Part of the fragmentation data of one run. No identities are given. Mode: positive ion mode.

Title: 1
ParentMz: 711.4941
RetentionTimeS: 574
Mz: [708.3997, 709.4601, 709.4099, 707.3956, 708.5004, 505.3450, 229.1445, 261.1663, 395.2587, 443.2750]
rel: [100, 39, 32, 25, 9, 7, 7, 6, 6, 6]

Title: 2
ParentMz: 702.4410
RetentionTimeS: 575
Mz: [295.0062, 313.0179, 369.0818, 267.0110, 223.0215, 296.0140, 249.0048, 425.1429, 314.0217, 251.0170]
rel: [100, 77, 27, 19, 18, 14, 12, 10, 9, 6]

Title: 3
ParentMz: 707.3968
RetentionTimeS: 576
Mz: [707.3945, 651.3310, 705.4465, 705.3753, 705.4899, 577.2559, 314.0260, 333.0389, 169.1230, 365.1302]
rel: [100, 15, 12, 10, 8, 6, 5, 5, 5, 4]

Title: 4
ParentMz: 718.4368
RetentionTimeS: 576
Mz: [323.1514, 184.0716, 329.0169, 227.1257, 367.1364, 423.1950, 531.3831, 237.0034, 337.1049, 283.0037]
rel: [100, 88, 85, 84, 77, 64, 62, 60, 58, 58]

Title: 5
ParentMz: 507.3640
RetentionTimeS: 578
Mz: [507.3672, 355.2786, 147.1250, 195.0895, 505.3303, 231.1492, 139.1120, 209.1544, 137.0968, 107.0822]
rel: [100, 13, 13, 12, 11, 9, 9, 9, 8, 8]

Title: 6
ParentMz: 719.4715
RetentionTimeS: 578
Mz: [719.4675, 367.1371, 667.3334, 264.9971, 717.4554, 525.2647, 283.0085, 193.0090, 184.0723, 337.1000]
rel: [100, 22, 18, 17, 15, 12, 11, 10, 9, 9]

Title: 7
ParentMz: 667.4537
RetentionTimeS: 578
Mz: [665.4417, 667.4598, 665.4932, 664.4507, 373.2287, 317.2125, 143.1074, 366.1397, 397.2227, 318.2039]
rel: [100, 66, 59, 33, 28, 16, 13, 12, 12, 10]

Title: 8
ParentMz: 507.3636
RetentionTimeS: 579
Mz: [507.3630, 449.3115, 195.0992, 505.4541, 166.0967, 235.1155, 259.2026, 345.2119, 236.0975, 110.1026]
rel: [100, 10, 9, 9, 9, 9, 8, 7, 7, 7]

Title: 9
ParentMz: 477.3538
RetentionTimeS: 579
Mz: [477.3516, 135.1142, 199.2431, 173.1396, 161.1336, 110.1105, 91.0524, 137.1341, 129.1256, 138.1008]
rel: [100, 13, 11, 10, 10, 9, 9, 9, 8, 8]

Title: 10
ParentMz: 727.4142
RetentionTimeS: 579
Mz: [727.4137, 724.4007, 725.4046, 671.3485, 724.4756, 725.5551, 725.4827, 723.3932, 653.3347, 597.2820]
rel: [100, 18, 16, 12, 9, 8, 7, 6, 6, 6]

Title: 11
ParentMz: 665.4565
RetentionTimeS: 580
Mz: [665.4622, 663.4045, 663.4763, 211.0938, 409.2129, 365.1326, 477.3474, 277.2195, 351.2506, 269.2456]
rel: [100, 39, 39, 10, 8, 7, 7, 6, 5, 5]

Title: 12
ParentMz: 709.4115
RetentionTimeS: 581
Mz: [709.4113, 707.3970, 653.3459, 579.2775, 651.3324, 654.3531, 315.0311, 577.2590, 707.4815, 597.2849]
rel: [100, 32, 8, 5, 5, 4, 3, 2, 2, 2]

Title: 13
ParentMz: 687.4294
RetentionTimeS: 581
Mz: [297.0243, 315.0312, 687.4197, 225.0384, 227.1261, 301.0204, 298.0259, 251.0207, 316.0428, 229.0344]
rel: [100, 73, 48, 40, 22, 18, 18, 15, 14, 12]

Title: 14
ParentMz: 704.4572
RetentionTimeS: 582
Mz: [297.0228, 315.0331, 295.0070, 371.0961, 313.0174, 427.1554, 298.0237, 225.0406, 251.0157, 316.0378]
rel: [100, 84, 24, 19, 17, 15, 15, 15, 14, 11]

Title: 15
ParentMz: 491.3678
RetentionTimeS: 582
Mz: [235.1297, 491.3654, 361.1928, 417.2505, 489.3508, 310.8445, 121.0843, 239.1781, 187.1532, 113.0605]
rel: [100, 24, 14, 13, 13, 10, 9, 9, 9, 8]

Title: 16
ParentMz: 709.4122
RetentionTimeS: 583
Mz: [709.4119, 707.3966, 653.3495, 651.3300, 579.2747, 337.1055, 654.3552, 298.0257, 297.0233, 652.3370]
rel: [100, 35, 11, 5, 5, 4, 4, 2, 2, 2]

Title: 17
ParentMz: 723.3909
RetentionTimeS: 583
Mz: [723.3910, 667.3331, 337.1055, 668.3310, 413.2653, 721.4120, 721.4819, 555.2063, 611.2622, 184.0757]
rel: [100, 15, 10, 7, 4, 3, 3, 3, 3, 3]

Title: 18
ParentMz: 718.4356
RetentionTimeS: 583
Mz: [423.1985, 323.1472, 239.0906, 497.2726, 311.0777, 295.1495, 367.1349, 397.2173, 424.2052, 349.1217]
rel: [100, 38, 32, 31, 28, 27, 26, 20, 18, 16]

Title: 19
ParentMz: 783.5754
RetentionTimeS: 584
Mz: [393.2960, 413.2636, 394.2998, 414.2678, 233.1751, 175.1361, 262.1938, 184.0743, 395.3065, 505.3339]
rel: [100, 53, 27, 12, 5, 5, 3, 3, 3, 3]

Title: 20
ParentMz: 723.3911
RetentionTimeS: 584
Mz: [723.3909, 413.2655, 667.3276, 337.1027, 721.4157, 611.2695, 445.1656, 668.3281, 721.5112, 414.2690]
rel: [100, 29, 21, 18, 9, 8, 7, 5, 5, 4]

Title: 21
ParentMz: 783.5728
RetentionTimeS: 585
Mz: [393.2958, 413.2657, 184.0712, 780.4562, 394.2968, 414.2690, 117.0916, 175.1317, 563.3750, 781.5667]
rel: [100, 53, 28, 24, 23, 18, 17, 15, 14, 12]

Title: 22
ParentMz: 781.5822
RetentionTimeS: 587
Mz: [779.4574, 175.1318, 233.1714, 117.0918, 291.2150, 244.1660, 781.5873, 157.1215, 215.1457, 679.4586]
rel: [100, 67, 45, 41, 22, 21, 20, 19, 19, 19]

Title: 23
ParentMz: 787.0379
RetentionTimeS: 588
Mz: [787.0435, 784.5560, 175.1328, 186.1236, 447.2933, 621.4156, 505.3330, 117.0904, 679.4621, 233.1748]
rel: [100, 37, 35, 26, 25, 21, 20, 20, 20, 16]

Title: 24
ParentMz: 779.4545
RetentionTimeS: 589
Mz: [779.4560, 175.1323, 233.1757, 117.0896, 291.2127, 157.1216, 115.0752, 621.4122, 389.2465, 184.0714]
rel: [100, 42, 38, 30, 14, 13, 12, 12, 10, 10]

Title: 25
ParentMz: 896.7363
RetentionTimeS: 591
Mz: [283.2636, 896.7399, 893.6400, 483.3745, 893.5917, 284.2596, 653.4987, 485.3936, 89.0618, 307.2664]
rel: [100, 44, 14, 12, 10, 8, 8, 7, 7, 7]

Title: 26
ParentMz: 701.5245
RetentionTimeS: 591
Mz: [175.1328, 233.1728, 117.0919, 447.2957, 115.0749, 291.2149, 389.2493, 563.3839, 505.3310, 244.1678]
rel: [100, 63, 61, 55, 54, 48, 46, 41, 40, 40]

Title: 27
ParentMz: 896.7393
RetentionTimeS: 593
Mz: [283.2624, 284.2653, 893.6154, 281.2416, 894.6214, 285.2775, 299.0191, 205.1149, 894.6589, 265.1635]
rel: [100, 10, 9, 8, 8, 6, 6, 6, 6, 6]

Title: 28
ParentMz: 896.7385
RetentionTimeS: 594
Mz: [283.2621, 896.7392, 284.2654, 893.5570, 271.2542, 227.2475, 328.2905, 495.3767, 893.7270, 894.6312]
rel: [100, 53, 18, 10, 8, 7, 7, 7, 7, 6]

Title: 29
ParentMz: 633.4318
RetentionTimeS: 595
Mz: [633.4315, 477.3539, 631.4240, 478.3611, 125.0968, 275.1967, 251.1260, 631.5465, 519.3539, 133.0889]
rel: [100, 31, 29, 13, 11, 10, 10, 9, 9, 8]

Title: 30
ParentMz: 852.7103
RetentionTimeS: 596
Mz: [283.2618, 852.7192, 284.2668, 850.5696, 849.6417, 227.2361, 849.5551, 507.3673, 115.0768, 95.1168]
rel: [100, 41, 19, 10, 8, 8, 7, 7, 6, 6]

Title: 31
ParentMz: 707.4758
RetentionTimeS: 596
Mz: [707.4684, 705.4909, 117.0906, 389.2485, 679.4620, 365.1364, 184.0723, 342.2115, 409.7786, 447.2899]
rel: [100, 20, 20, 16, 14, 14, 13, 12, 12, 12]

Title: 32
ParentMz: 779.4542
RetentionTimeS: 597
Mz: [779.4562, 184.0727, 233.1675, 447.2833, 175.1314, 777.5700, 777.4913, 425.3248, 677.3761, 115.0736]
rel: [100, 12, 9, 8, 8, 8, 7, 7, 7, 6]

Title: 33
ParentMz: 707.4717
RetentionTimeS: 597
Mz: [707.4735, 467.3037, 365.1317, 438.2822, 496.3269, 563.3792, 438.7918, 705.4979, 389.2515, 447.2921]
rel: [100, 44, 41, 30, 26, 24, 23, 23, 22, 20]

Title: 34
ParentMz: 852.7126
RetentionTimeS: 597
Mz: [283.2611, 284.2686, 852.7160, 850.5632, 217.1801, 423.3240, 177.1076, 529.3539, 279.2290, 850.7007]
rel: [100, 17, 17, 8, 7, 7, 6, 6, 6, 6]

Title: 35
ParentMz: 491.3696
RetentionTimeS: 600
Mz: [491.3688, 235.1359, 209.1169, 489.3612, 218.9219, 207.0986, 149.0923, 389.2696, 143.1020, 141.1223]
rel: [100, 17, 15, 8, 6, 5, 5, 5, 5, 5]

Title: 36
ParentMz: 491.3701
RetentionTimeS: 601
Mz: [491.3742, 235.1295, 209.1174, 113.0622, 221.1238, 489.2976, 149.0999, 417.3774, 181.1029, 175.1089]
rel: [100, 40, 9, 7, 6, 6, 6, 6, 6, 6]

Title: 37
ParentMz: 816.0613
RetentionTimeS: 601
Mz: [816.0641, 813.5798, 813.6395, 233.1736, 244.1641, 505.3310, 175.1320, 186.1213, 157.1041, 447.2889]
rel: [100, 76, 49, 33, 26, 26, 26, 25, 21, 20]

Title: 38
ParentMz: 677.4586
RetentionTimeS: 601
Mz: [677.4580, 365.1331, 675.4425, 675.4783, 337.0993, 489.3517, 674.4688, 417.2224, 533.3817, 675.5294]
rel: [100, 36, 21, 18, 13, 12, 11, 10, 10, 9]

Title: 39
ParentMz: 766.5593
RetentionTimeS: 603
Mz: [283.2625, 764.6564, 233.1725, 763.4532, 284.2635, 764.5093, 157.1194, 763.5330, 117.0933, 766.5547]
rel: [100, 60, 35, 33, 27, 24, 23, 22, 18, 18]

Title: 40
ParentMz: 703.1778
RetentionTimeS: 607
Mz: [233.1725, 175.1331, 117.0900, 563.3746, 679.4514, 447.2897, 389.2537, 371.1020, 291.2139, 157.1222]
rel: [100, 81, 67, 60, 56, 55, 52, 45, 45, 43]

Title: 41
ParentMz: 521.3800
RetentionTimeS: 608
Mz: [521.3858, 171.1368, 191.0908, 143.0840, 222.1534, 161.1315, 433.3249, 416.2851, 262.1996, 291.2294]
rel: [100, 10, 10, 10, 10, 9, 8, 7, 7, 7]

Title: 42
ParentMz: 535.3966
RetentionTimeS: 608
Mz: [535.3940, 533.3799, 211.1711, 309.2692, 139.1497, 135.0828, 282.2686, 163.1137, 532.3851, 177.1160]
rel: [100, 54, 7, 5, 4, 4, 4, 4, 4, 4]

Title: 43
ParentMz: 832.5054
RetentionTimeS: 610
Mz: [537.2709, 639.3361, 309.2767, 538.2635, 640.3398, 435.1985, 481.2059, 407.1329, 829.6346, 310.2821]
rel: [100, 76, 65, 34, 26, 25, 24, 18, 16, 16]

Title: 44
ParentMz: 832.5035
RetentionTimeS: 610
Mz: [537.2677, 309.2775, 639.3378, 538.2716, 640.3335, 435.1989, 481.2060, 830.6074, 409.2189, 407.1336]
rel: [100, 78, 54, 40, 21, 20, 18, 18, 13, 13]

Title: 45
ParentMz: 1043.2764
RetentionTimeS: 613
Mz: [1043.2861, 233.1747, 407.2939, 175.1299, 302.2023, 796.5407, 360.2458, 117.0910, 465.3525, 273.1840]
rel: [100, 82, 53, 38, 37, 32, 31, 28, 28, 27]

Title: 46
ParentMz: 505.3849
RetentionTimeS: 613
Mz: [505.3809, 249.1495, 487.3734, 175.1098, 219.0998, 274.1976, 212.0424, 221.1170, 503.6667, 133.1072]
rel: [100, 17, 10, 9, 9, 9, 8, 8, 7, 7]

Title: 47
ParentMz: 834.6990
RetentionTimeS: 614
Mz: [309.2788, 834.6968, 311.2917, 310.2822, 831.5748, 537.2674, 233.1702, 538.2634, 277.2130, 831.6494]
rel: [100, 29, 16, 13, 11, 10, 9, 9, 8, 7]

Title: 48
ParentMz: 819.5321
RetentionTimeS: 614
Mz: [355.0287, 816.0641, 411.0912, 815.5616, 816.5591, 817.5810, 365.1377, 817.0679, 541.2285, 293.2151]
rel: [100, 47, 30, 25, 24, 14, 12, 11, 10, 9]

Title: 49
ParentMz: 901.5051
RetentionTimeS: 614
Mz: [901.5022, 283.2616, 899.5754, 897.7292, 284.2676, 898.7443, 897.6949, 561.2737, 897.5939, 309.2737]
rel: [100, 25, 17, 9, 8, 7, 7, 6, 6, 6]

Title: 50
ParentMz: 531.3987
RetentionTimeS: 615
Mz: [275.1608, 261.1451, 276.1667, 249.1452, 251.1242, 149.1284, 493.3823, 175.0838, 167.1063, 277.1789]
rel: [100, 22, 14, 13, 5, 5, 5, 4, 4, 4]

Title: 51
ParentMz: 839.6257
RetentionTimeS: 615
Mz: [175.1331, 233.1744, 837.4512, 117.0891, 302.2030, 505.3341, 837.5481, 497.3615, 737.4966, 407.3027]
rel: [100, 65, 56, 31, 30, 30, 26, 20, 20, 19]

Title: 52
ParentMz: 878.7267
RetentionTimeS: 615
Mz: [309.2784, 878.7209, 117.0919, 310.2823, 233.1797, 291.2227, 451.0574, 310.2499, 376.9878, 394.9993]
rel: [100, 34, 11, 10, 9, 8, 8, 7, 7, 6]

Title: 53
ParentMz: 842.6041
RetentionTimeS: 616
Mz: [839.6568, 233.1714, 175.1325, 842.6024, 117.0902, 215.1466, 186.1212, 840.6618, 839.5977, 157.1228]
rel: [100, 91, 85, 80, 73, 71, 69, 64, 46, 45]

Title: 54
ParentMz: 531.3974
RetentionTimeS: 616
Mz: [275.1615, 531.3981, 276.1630, 142.9377, 158.9599, 261.1060, 276.2128, 273.1709, 137.0973, 285.2869]
rel: [100, 39, 38, 11, 10, 9, 9, 8, 8, 7]

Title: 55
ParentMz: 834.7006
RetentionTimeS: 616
Mz: [309.2761, 834.7039, 310.2791, 311.2897, 831.5754, 175.1333, 830.6351, 291.2672, 397.0892, 335.2545]
rel: [100, 29, 23, 15, 12, 12, 7, 7, 7, 7]

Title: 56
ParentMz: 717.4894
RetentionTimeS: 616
Mz: [717.4969, 283.2620, 715.4799, 715.5322, 459.3523, 175.1318, 561.4196, 333.1639, 714.4471, 347.1774]
rel: [100, 80, 51, 32, 17, 15, 15, 14, 14, 13]

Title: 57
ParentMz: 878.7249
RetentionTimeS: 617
Mz: [309.2789, 878.7310, 310.2853, 117.0890, 875.5836, 376.9850, 133.0829, 311.2899, 563.4098, 875.6467]
rel: [100, 40, 25, 19, 19, 17, 15, 13, 12, 12]

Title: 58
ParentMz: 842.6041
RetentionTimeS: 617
Mz: [842.6004, 175.1314, 233.1745, 117.0910, 839.6466, 186.1228, 389.2477, 157.1218, 840.6577, 447.2904]
rel: [100, 94, 94, 77, 69, 69, 60, 58, 57, 52]

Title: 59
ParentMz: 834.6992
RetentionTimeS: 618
Mz: [309.2787, 834.6959, 310.2793, 175.1317, 233.1713, 735.3882, 831.6483, 563.3711, 157.1225, 832.6150]
rel: [100, 27, 24, 16, 16, 13, 13, 13, 12, 11]

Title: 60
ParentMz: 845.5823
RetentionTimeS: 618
Mz: [845.5812, 843.1066, 842.0986, 842.6002, 186.1220, 843.6002, 389.2464, 621.4130, 447.2955, 175.1315]
rel: [100, 66, 57, 52, 51, 40, 38, 36, 33, 32]

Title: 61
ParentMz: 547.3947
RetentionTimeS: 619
Mz: [547.3973, 283.2615, 545.4064, 545.3871, 284.2646, 531.3984, 109.1031, 259.1849, 111.0395, 387.2490]
rel: [100, 12, 10, 9, 9, 7, 5, 5, 5, 5]

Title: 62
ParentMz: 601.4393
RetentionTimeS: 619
Mz: [317.1730, 599.4330, 601.4446, 318.1738, 319.1862, 345.2010, 346.2016, 289.1731, 348.2243, 347.2207]
rel: [100, 25, 25, 19, 19, 13, 13, 8, 8, 7]

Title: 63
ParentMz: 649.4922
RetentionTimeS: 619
Mz: [649.4971, 337.1027, 647.4758, 646.4613, 391.2396, 361.2036, 233.1135, 363.1991, 370.2242, 393.3552]
rel: [100, 85, 54, 18, 17, 14, 12, 12, 10, 10]

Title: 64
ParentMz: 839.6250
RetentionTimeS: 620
Mz: [175.1324, 233.1739, 117.0914, 186.1230, 291.2156, 447.2931, 349.2582, 157.1210, 215.1473, 621.4200]
rel: [100, 77, 55, 46, 46, 46, 37, 34, 32, 31]

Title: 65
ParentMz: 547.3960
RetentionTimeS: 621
Mz: [547.3958, 545.4022, 249.1173, 479.3663, 545.8657, 284.2657, 161.1356, 170.1559, 181.1553, 290.1781]
rel: [100, 13, 8, 5, 5, 5, 5, 4, 4, 4]

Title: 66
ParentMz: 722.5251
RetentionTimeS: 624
Mz: [283.2624, 720.6356, 720.5280, 719.5079, 284.2655, 233.1723, 117.0899, 505.3333, 563.3722, 226.9470]
rel: [100, 52, 42, 41, 35, 28, 21, 18, 17, 16]

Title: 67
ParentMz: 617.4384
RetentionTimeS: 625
Mz: [617.4371, 333.1634, 615.4223, 335.1784, 311.2900, 334.1720, 411.3582, 331.1620, 283.2572, 191.1441]
rel: [100, 25, 11, 6, 5, 4, 4, 4, 3, 2]

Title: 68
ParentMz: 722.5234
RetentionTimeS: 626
Mz: [283.2605, 720.6256, 284.2639, 117.0922, 719.5000, 720.5367, 233.1718, 175.1300, 215.1454, 505.3288]
rel: [100, 22, 18, 16, 15, 14, 13, 11, 11, 10]

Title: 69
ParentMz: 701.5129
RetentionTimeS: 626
Mz: [175.1317, 621.4150, 699.4785, 447.2973, 233.1745, 698.5586, 291.2205, 699.5728, 309.2384, 117.0889]
rel: [100, 94, 76, 68, 63, 62, 40, 38, 36, 35]

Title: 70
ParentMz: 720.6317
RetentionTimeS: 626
Mz: [283.2628, 720.6343, 717.4851, 117.0898, 233.1734, 718.4876, 291.2187, 621.4158, 175.1293, 447.2856]
rel: [100, 73, 57, 38, 36, 33, 28, 20, 17, 16]

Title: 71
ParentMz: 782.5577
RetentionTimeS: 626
Mz: [465.3801, 233.1775, 737.4937, 780.6534, 466.3805, 234.1768, 780.5711, 780.4463, 621.4138, 465.3357]
rel: [100, 41, 29, 28, 25, 24, 24, 19, 17, 17]

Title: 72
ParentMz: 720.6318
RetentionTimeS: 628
Mz: [283.2633, 720.6334, 717.4906, 175.1327, 233.1741, 157.1197, 718.5030, 447.2917, 284.2726, 291.2117]
rel: [100, 70, 55, 49, 35, 34, 25, 21, 16, 14]

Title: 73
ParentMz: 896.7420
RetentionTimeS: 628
Mz: [283.2610, 896.7413, 284.2670, 133.0857, 125.0954, 271.2666, 893.5931, 415.3466, 267.1733, 415.3160]
rel: [100, 64, 27, 13, 10, 9, 8, 8, 8, 8]

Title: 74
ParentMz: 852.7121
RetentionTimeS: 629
Mz: [283.2628, 284.2653, 852.7063, 850.7017, 177.1122, 277.2156, 848.6347, 226.9483, 133.0869, 808.0096]
rel: [100, 26, 26, 6, 6, 5, 4, 4, 4, 4]

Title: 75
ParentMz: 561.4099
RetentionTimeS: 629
Mz: [561.4081, 277.1417, 559.4028, 305.1758, 303.1935, 279.1548, 278.1436, 559.4983, 111.1168, 359.2926]
rel: [100, 54, 30, 21, 15, 14, 14, 14, 11, 10]

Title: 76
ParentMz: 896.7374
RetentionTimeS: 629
Mz: [283.2621, 896.7389, 284.2625, 117.0910, 894.7095, 271.2598, 893.7070, 177.1093, 97.0690, 894.5960]
rel: [100, 48, 30, 11, 11, 10, 9, 9, 9, 9]

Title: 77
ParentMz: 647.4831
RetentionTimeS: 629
Mz: [647.4788, 645.4741, 391.2409, 337.1004, 297.2798, 361.1944, 193.1233, 389.2206, 645.4227, 363.2012]
rel: [100, 24, 18, 17, 13, 11, 10, 9, 9, 9]

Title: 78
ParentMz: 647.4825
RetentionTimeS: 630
Mz: [647.4804, 645.4659, 391.2435, 644.4505, 389.2340, 323.2536, 337.1003, 307.2625, 361.1966, 361.2302]
rel: [100, 78, 35, 21, 16, 15, 15, 12, 11, 10]

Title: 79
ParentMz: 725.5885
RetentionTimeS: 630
Mz: [725.5889, 117.0920, 723.5695, 505.3242, 199.1687, 283.2602, 722.5475, 448.2939, 661.4634, 291.2058]
rel: [100, 18, 14, 14, 13, 13, 12, 12, 11, 11]

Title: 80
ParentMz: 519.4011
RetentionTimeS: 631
Mz: [235.1297, 519.3964, 233.1143, 517.3749, 236.1362, 176.1159, 120.0181, 409.3440, 500.3878, 516.3648]
rel: [100, 61, 37, 17, 11, 11, 11, 10, 9, 9]

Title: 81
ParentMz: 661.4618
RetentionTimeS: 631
Mz: [661.4653, 489.3468, 659.4713, 658.4670, 319.1883, 451.4333, 225.0738, 277.2455, 291.1257, 404.2431]
rel: [100, 16, 13, 10, 9, 7, 7, 7, 6, 6]

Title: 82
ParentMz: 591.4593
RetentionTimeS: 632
Mz: [307.1876, 589.4337, 308.1966, 123.1174, 305.1666, 553.4476, 133.1338, 299.2745, 150.1035, 99.0436]
rel: [100, 23, 23, 9, 8, 8, 6, 6, 6, 6]

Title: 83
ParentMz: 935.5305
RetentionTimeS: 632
Mz: [935.5327, 413.0291, 525.1576, 395.0266, 469.0995, 933.7155, 411.0193, 414.0414, 396.0271, 151.1107]
rel: [100, 42, 36, 32, 27, 13, 11, 8, 7, 7]

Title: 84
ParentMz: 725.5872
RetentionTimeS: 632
Mz: [725.5888, 233.1751, 563.3762, 117.0911, 447.2920, 621.4167, 505.3292, 723.5848, 723.5087, 525.3376]
rel: [100, 36, 26, 25, 24, 23, 23, 23, 20, 19]

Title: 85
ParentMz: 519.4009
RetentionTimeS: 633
Mz: [235.1281, 519.3973, 233.1117, 517.3797, 236.1324, 516.3688, 471.2932, 104.0098, 171.1179, 403.3067]
rel: [100, 27, 26, 20, 8, 8, 7, 7, 6, 6]

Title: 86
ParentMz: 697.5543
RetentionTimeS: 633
Mz: [697.5564, 695.5389, 377.2278, 333.2033, 694.5144, 399.2354, 386.2522, 145.0999, 417.2232, 305.2542]
rel: [100, 50, 12, 11, 10, 8, 8, 7, 7, 7]

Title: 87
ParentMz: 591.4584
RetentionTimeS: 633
Mz: [307.1884, 591.4576, 589.4391, 308.1862, 319.1808, 305.1772, 588.5556, 333.2122, 323.1795, 588.4399]
rel: [100, 25, 25, 13, 10, 9, 7, 7, 6, 6]

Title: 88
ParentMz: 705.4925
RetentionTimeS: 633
Mz: [705.4872, 703.5011, 702.4987, 365.1333, 311.2896, 533.3857, 505.3320, 563.3674, 679.4487, 283.2672]
rel: [100, 80, 64, 46, 40, 26, 24, 21, 20, 17]

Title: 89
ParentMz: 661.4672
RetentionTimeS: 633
Mz: [661.4641, 659.4604, 307.1918, 377.2285, 659.5019, 379.2588, 658.4675, 658.3973, 594.4857, 124.0853]
rel: [100, 25, 21, 19, 16, 14, 14, 13, 12, 12]

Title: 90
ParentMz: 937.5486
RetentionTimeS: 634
Mz: [937.5479, 935.5349, 413.0405, 395.0215, 526.1638, 768.4249, 397.0337, 525.1584, 469.0962, 767.4142]
rel: [100, 27, 6, 5, 3, 3, 3, 3, 2, 2]

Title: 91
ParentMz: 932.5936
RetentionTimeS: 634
Mz: [469.0964, 413.0340, 395.0254, 525.1572, 581.2153, 393.0088, 411.0262, 655.2887, 711.3558, 526.1600]
rel: [100, 94, 92, 79, 40, 38, 30, 27, 25, 24]

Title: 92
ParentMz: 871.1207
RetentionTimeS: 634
Mz: [175.1309, 233.1727, 871.1190, 157.1236, 868.6954, 117.0920, 869.5842, 869.1451, 309.2231, 273.1881]
rel: [100, 56, 52, 43, 32, 27, 26, 25, 24, 24]

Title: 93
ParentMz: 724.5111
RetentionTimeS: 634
Mz: [117.0893, 283.2632, 175.1295, 721.6332, 505.3354, 233.1729, 679.4684, 115.0742, 284.2650, 721.4811]
rel: [100, 96, 74, 70, 62, 52, 51, 43, 41, 41]

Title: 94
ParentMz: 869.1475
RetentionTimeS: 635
Mz: [233.1716, 175.1323, 291.2159, 117.0917, 867.6302, 563.3883, 869.1367, 157.1225, 866.6885, 244.1639]
rel: [100, 80, 76, 58, 56, 50, 45, 40, 39, 38]

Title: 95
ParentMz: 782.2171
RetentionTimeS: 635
Mz: [465.3782, 117.0906, 233.1750, 780.6486, 737.5086, 679.4618, 157.1202, 291.2197, 447.2888, 389.2413]
rel: [100, 90, 88, 84, 78, 76, 72, 64, 62, 55]

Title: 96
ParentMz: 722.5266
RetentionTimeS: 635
Mz: [283.2611, 720.6322, 233.1733, 175.1327, 117.0879, 447.2866, 720.5091, 284.2644, 621.4127, 719.5036]
rel: [100, 64, 49, 48, 32, 29, 28, 27, 27, 27]

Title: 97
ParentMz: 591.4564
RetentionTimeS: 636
Mz: [307.1873, 589.4453, 308.1902, 305.1679, 319.1860, 589.4039, 119.0887, 117.0886, 318.1726, 589.5013]
rel: [100, 25, 18, 16, 8, 8, 7, 7, 7, 7]

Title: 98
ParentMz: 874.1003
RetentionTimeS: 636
Mz: [874.1014, 871.6270, 871.1281, 872.1292, 273.1858, 233.1733, 621.4149, 215.1439, 561.4137, 389.2521]
rel: [100, 64, 50, 39, 36, 35, 24, 23, 20, 19]

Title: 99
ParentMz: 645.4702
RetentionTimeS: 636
Mz: [645.4714, 361.2009, 643.4907, 643.4526, 359.1770, 391.2408, 164.9164, 355.2807, 279.2275, 275.1677]
rel: [100, 28, 27, 25, 17, 14, 13, 11, 11, 10]

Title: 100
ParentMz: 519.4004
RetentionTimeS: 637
Mz: [235.1299, 519.4028, 236.1403, 337.2838, 354.3340, 97.0599, 249.1404, 517.3683, 189.1270, 259.1251]
rel: [100, 25, 15, 6, 5, 5, 5, 4, 4, 4]

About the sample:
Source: Homo sapiens
Instrument: maXis
Study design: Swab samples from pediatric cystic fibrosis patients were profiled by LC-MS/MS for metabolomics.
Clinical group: pediatric cystic fibrosis
Method: maXis LC-MS/MS
Study: Pediatric CF samples
MassIVE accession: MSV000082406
